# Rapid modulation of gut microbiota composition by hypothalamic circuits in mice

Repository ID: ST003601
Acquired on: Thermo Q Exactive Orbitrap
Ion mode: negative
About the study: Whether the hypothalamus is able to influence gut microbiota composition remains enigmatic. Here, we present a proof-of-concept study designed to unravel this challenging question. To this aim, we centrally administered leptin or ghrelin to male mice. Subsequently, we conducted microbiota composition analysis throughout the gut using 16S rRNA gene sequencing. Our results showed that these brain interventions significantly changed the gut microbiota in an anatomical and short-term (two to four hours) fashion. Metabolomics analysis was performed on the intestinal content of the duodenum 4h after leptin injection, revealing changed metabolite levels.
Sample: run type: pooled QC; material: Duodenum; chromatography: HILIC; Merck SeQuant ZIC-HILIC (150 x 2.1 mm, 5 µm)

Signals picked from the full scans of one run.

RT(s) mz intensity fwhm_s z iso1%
1175 178.978 4.0e4 109 - -
1175 144.993 3.6e4 58 - -
1175 174.042 3.6e4 90 - -
1178 90.980 3.0e5 13 - -
1178 255.822 1.8e5 80 - -
1178 257.819 1.5e5 80 - -
1178 168.888 1.2e5 77 - -
1178 92.035 7.0e4 170 - -
1178 82.947 4.5e4 71 - -
1178 239.904 4.1e4 77 - -
1178 239.078 3.3e4 32 - -
1182 188.862 1.9e5 99 - -
1182 124.892 5.6e4 77 - -
1185 68.996 3.1e5 38 - -
1185 195.812 8.2e4 29 - -
1185 178.921 5.3e4 42 - -
1188 143.866 1.5e5 80 - -
1188 190.859 1.2e5 93 - -
1188 113.026 6.7e4 48 - -
1188 185.846 3.5e4 42 - -
1188 346.056 3.2e4 29 - -
1191 186.898 2.3e5 90 - -
1191 231.944 1.3e5 71 - -
1191 209.950 7.4e4 67 - -
1191 92.929 6.5e4 48 - -
1191 316.921 5.6e4 71 - -
1191 177.907 3.3e4 32 - -
1194 90.981 3.7e5 19 - -
1194 188.950 6.0e4 42 - -
1194 142.983 5.4e4 19 - -
1194 129.033 4.5e4 29 - -
1194 192.034 4.0e4 42 - -
1194 185.057 3.8e4 54 - -
1198 161.877 4.4e5 99 - -
1198 197.809 9.3e4 58 - -
1198 124.985 7.3e4 103 - -
1198 190.019 5.5e4 257 - -
1198 170.945 5.2e4 109 - -
1198 199.806 4.4e4 35 - -
1198 88.005 4.1e4 48 - -
